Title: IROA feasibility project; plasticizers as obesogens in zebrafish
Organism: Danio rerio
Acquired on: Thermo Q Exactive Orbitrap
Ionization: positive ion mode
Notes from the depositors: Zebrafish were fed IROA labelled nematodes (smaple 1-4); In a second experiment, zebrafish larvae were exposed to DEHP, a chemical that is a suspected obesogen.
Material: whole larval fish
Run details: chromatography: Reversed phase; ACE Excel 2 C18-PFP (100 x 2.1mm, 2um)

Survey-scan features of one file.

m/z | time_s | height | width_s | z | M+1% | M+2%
129.007 | 511 | 8.7e5 | 3 | - | - | -
213.018 | 511 | 4.8e5 | 2 | 1 | 7 | -
74.023 | 511 | 4.4e5 | 2 | - | - | -
127.526 | 511 | 4.0e5 | 2 | - | - | -
200.017 | 511 | 4.0e5 | 2 | 1 | 5 | -
283.115 | 512 | 4.0e5 | 2 | 1 | 14 | -
70.012 | 513 | 8.3e5 | 1 | - | - | -
157.085 | 514 | 6.3e5 | 3 | 1 | 9 | -
148.052 | 514 | 5.1e5 | 2 | - | - | -
70.012 | 515 | 8.2e5 | 7 | - | - | -
271.115 | 520 | 5.1e5 | 2 | 1 | 15 | 2
91.027 | 522 | 9.9e5 | 327 | - | - | -
329.156 | 522 | 4.1e5 | 2 | 1 | 15 | -
167.083 | 523 | 4.3e6 | 2 | 1 | 6 | -
111.020 | 523 | 8.6e5 | 342 | - | - | -
189.065 | 523 | 6.2e5 | 2 | - | - | -
79.018 | 524 | 6.6e5 | 3 | - | - | -
212.118 | 524 | 4.6e5 | 3 | 1 | 13 | -
79.018 | 527 | 6.2e5 | 3 | - | - | -
163.132 | 527 | 8.0e6 | 4 | 1 | 10 | 1
107.070 | 527 | 9.6e5 | 4 | 1 | 5 | -
180.159 | 527 | 8.8e5 | 4 | - | - | -
185.115 | 528 | 7.2e6 | 3 | 1 | 8 | 1
208.190 | 528 | 4.1e5 | 4 | 1 | 12 | -
70.012 | 528 | 8.4e5 | 12 | - | - | -
79.018 | 529 | 6.8e5 | 60 | - | - | -
81.521 | 529 | 2.9e6 | 71 | - | - | -
81.521 | 532 | 2.8e6 | 2 | - | - | -
81.521 | 535 | 2.7e6 | 3 | - | - | -
271.115 | 536 | 5.3e5 | 3 | 1 | 11 | -
239.088 | 536 | 4.7e5 | 3 | 1 | 12 | -
92.522 | 539 | 4.1e5 | 89 | - | - | -
70.012 | 539 | 8.0e5 | 11 | - | - | -
81.521 | 541 | 2.9e6 | 5 | - | - | -
70.012 | 545 | 8.3e5 | 6 | - | - | -
81.521 | 552 | 3.0e6 | 8 | - | - | -
70.012 | 552 | 8.3e5 | 19 | - | - | -
81.521 | 554 | 2.8e6 | 1 | - | - | -
171.101 | 554 | 1.2e6 | 2 | 1 | 10 | -
155.059 | 554 | 9.0e5 | 2 | 2 | 14 | -
189.112 | 554 | 7.1e5 | 2 | 1 | 10 | -
140.068 | 555 | 6.0e5 | 89 | - | - | -
81.521 | 556 | 2.9e6 | 2 | - | - | -
81.521 | 557 | 2.9e6 | 3 | - | - | -
251.047 | 561 | 5.1e5 | 4 | 1 | 13 | -
183.078 | 561 | 4.2e5 | 3 | 1 | 6 | -
81.521 | 561 | 2.8e6 | 3 | - | - | -
171.149 | 562 | 5.7e5 | 4 | 1 | 9 | -
191.128 | 562 | 3.6e6 | 3 | 1 | 10 | 2
213.109 | 562 | 3.5e6 | 3 | 1 | 10 | 1
101.060 | 562 | 1.4e6 | 3 | 1 | 9 | -
208.155 | 562 | 7.7e5 | 3 | 1 | 9 | -
131.106 | 562 | 5.7e5 | 3 | 1 | 8 | -
81.521 | 564 | 3.0e6 | 4 | - | - | -
81.521 | 568 | 3.1e6 | 2 | - | - | -
81.521 | 570 | 3.0e6 | 2 | - | - | -
81.521 | 572 | 2.9e6 | 1 | - | - | -
81.521 | 573 | 3.0e6 | 3 | - | - | -
81.521 | 576 | 3.0e6 | 2 | - | - | -
218.211 | 576 | 8.9e5 | 2 | 1 | 13 | -
81.521 | 578 | 3.1e6 | 2 | - | - | -
110.020 | 578 | 1.5e6 | 275 | - | - | -
81.521 | 581 | 3.0e6 | 2 | - | - | -
81.521 | 584 | 2.9e6 | 2 | - | - | -
81.521 | 586 | 2.9e6 | 2 | - | - | -
233.078 | 587 | 6.0e5 | 2 | 1 | 10 | -
81.521 | 588 | 3.1e6 | 5 | - | - | -
79.018 | 588 | 4.4e5 | 3 | - | - | -
81.521 | 593 | 3.2e6 | 3 | - | - | -
122.547 | 593 | 2.4e6 | 1 | - | - | -
79.018 | 593 | 4.5e5 | 3 | - | - | -
81.521 | 596 | 3.0e6 | 10 | - | - | -
79.018 | 600 | 4.8e5 | 6 | - | - | -
153.026 | 600 | 3.6e6 | 3 | 2 | 12 | -
173.539 | 600 | 4.3e6 | 3 | 1 | 2 | 3
151.544 | 600 | 1.3e6 | 3 | 2 | 13 | -
140.036 | 600 | 5.8e5 | 3 | - | - | -
136.076 | 601 | 6.4e6 | 2 | 1 | 9 | -
304.114 | 601 | 5.6e6 | 2 | 1 | 15 | 2
180.065 | 601 | 3.5e6 | 2 | 1 | 9 | -
123.044 | 601 | 1.2e6 | 2 | 1 | 9 | -
245.045 | 601 | 1.0e6 | 2 | 2 | 24 | -
223.049 | 601 | 7.4e5 | 2 | 2 | 22 | -
182.081 | 601 | 9.3e7 | 2 | 1 | 11 | 1
165.054 | 601 | 9.2e6 | 2 | 1 | 9 | 1
226.070 | 601 | 6.4e6 | 2 | 1 | 10 | 2
119.049 | 601 | 7.5e5 | 2 | 1 | 9 | -
147.044 | 601 | 5.7e5 | 2 | 1 | 10 | 25
83.060 | 601 | 5.5e6 | 3 | 1 | 5 | -
162.031 | 601 | 3.8e6 | 3 | 2 | 12 | -
79.018 | 601 | 6.3e5 | 19 | - | - | -
174.041 | 602 | 7.0e5 | 3 | - | - | -
111.039 | 602 | 3.6e6 | 4 | - | - | -
102.034 | 605 | 1.8e7 | 211 | - | - | -
102.535 | 605 | 1.6e6 | 85 | - | - | -
81.521 | 606 | 3.1e6 | 3 | - | - | -
70.012 | 606 | 7.0e5 | 11 | - | - | -
94.045 | 608 | 7.1e5 | 281 | - | - | -
104.030 | 608 | 5.0e5 | 84 | - | - | -
81.521 | 611 | 3.1e6 | 3 | - | - | -
